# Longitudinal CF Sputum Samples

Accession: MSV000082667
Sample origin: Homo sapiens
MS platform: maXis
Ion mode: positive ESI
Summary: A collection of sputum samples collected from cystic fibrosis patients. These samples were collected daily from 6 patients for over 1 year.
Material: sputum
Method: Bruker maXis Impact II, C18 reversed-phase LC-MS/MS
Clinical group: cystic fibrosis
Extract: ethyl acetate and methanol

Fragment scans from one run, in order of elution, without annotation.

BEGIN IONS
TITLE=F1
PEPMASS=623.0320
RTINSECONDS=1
477.9821 62
540.0051 100
558.0076 29
623.0386 87
END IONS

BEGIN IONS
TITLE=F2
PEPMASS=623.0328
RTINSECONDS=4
413.9785 24
477.9830 27
540.0041 66
623.0302 100
END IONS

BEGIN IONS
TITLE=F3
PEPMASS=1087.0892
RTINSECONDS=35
166.0835 11
922.0084 100
923.0143 15
924.0067 2
END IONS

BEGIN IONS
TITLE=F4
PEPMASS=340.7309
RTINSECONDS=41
84.0412 6
84.0799 9
102.0519 6
110.0692 100
111.0712 5
115.0827 5
120.0776 18
121.0859 5
129.0986 18
129.1389 6
130.0822 6
136.0746 6
147.1097 5
155.0875 5
175.1379 5
177.1014 5
183.1450 8
185.1282 26
186.1310 5
191.1169 6
201.1236 5
207.1093 8
215.1381 14
229.1555 6
235.1436 7
236.1716 10
250.1269 4
254.1841 5
263.1776 6
274.2102 5
276.1659 13
280.1636 34
284.1924 14
297.1897 8
315.2033 7
332.7111 12
END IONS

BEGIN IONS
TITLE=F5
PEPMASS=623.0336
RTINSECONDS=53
415.9725 47
455.9969 29
476.0042 36
477.9890 33
540.0064 89
558.0317 67
623.0267 100
END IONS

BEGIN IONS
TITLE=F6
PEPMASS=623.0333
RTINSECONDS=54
415.9666 18
475.9929 23
540.0076 100
558.0158 24
623.0268 71
END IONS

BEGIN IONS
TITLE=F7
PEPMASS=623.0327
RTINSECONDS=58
333.9481 19
455.9857 27
475.9861 17
477.9897 38
540.0042 81
623.0417 100
END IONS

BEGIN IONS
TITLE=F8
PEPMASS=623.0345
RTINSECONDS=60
457.9858 22
475.9903 28
540.0092 100
623.0282 93
END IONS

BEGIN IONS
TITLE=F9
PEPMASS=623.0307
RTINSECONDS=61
159.0676 8
170.0894 7
178.1377 9
195.1041 7
199.1042 10
211.1138 8
266.9224 7
267.1171 7
285.9486 8
300.1440 6
321.9883 8
331.9557 9
334.9399 10
359.0282 8
373.1510 9
384.1508 8
393.9693 18
394.0119 11
395.9673 7
411.9822 7
413.9532 9
415.2185 6
415.9652 8
416.9774 9
455.9866 34
457.9953 9
476.0038 12
477.9926 15
483.5691 6
494.0070 9
540.0029 56
558.0150 23
559.0159 8
560.9856 7
572.9017 7
623.0320 100
END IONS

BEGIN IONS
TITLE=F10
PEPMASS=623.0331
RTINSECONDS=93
149.9223 6
154.0973 10
185.9753 7
188.0672 8
234.0079 8
254.9296 8
272.1229 6
289.9522 9
310.9315 7
351.9527 8
352.9344 6
353.9546 7
354.9328 13
373.9714 8
393.9749 9
394.8141 6
413.9729 16
415.9738 14
422.8804 8
455.9878 9
477.9809 19
478.8386 10
491.8794 11
491.9117 7
493.9957 7
495.2523 8
495.9922 8
496.0813 6
501.5462 7
505.0418 7
540.0062 45
541.0105 6
558.0215 17
559.0212 12
585.1306 9
623.0315 100
END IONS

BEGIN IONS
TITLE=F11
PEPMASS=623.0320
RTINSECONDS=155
133.0923 14
167.9353 15
214.0888 16
230.0691 17
245.9540 20
246.0075 27
246.9133 14
269.1635 20
282.1487 15
291.9397 14
295.0323 14
296.8646 15
310.1334 13
327.1610 14
333.1561 24
349.0677 13
350.1848 15
356.9622 13
360.3663 24
383.9008 19
390.9922 25
393.9667 30
400.1378 16
410.9775 15
414.1979 14
422.0451 18
440.2122 19
446.1725 18
449.1730 16
455.9926 36
475.9942 62
476.9648 14
540.0009 100
558.0194 67
559.0220 18
623.0319 95
END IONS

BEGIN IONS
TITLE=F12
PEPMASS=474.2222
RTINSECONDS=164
112.0492 17
120.0741 10
129.0984 24
136.0737 19
146.0567 12
152.0749 12
186.0861 53
187.0887 11
187.1163 10
197.1270 11
203.0589 11
203.1054 15
213.0842 11
215.1361 100
216.1404 28
217.0763 15
226.1131 11
226.1540 18
229.1189 29
229.1483 11
230.1541 11
231.1660 12
240.1299 26
243.1312 52
245.0808 15
253.1328 21
256.1228 15
257.1198 19
260.1575 12
272.1573 11
273.0602 10
326.1957 11
358.1674 22
415.2137 11
468.6966 10
471.2323 13
END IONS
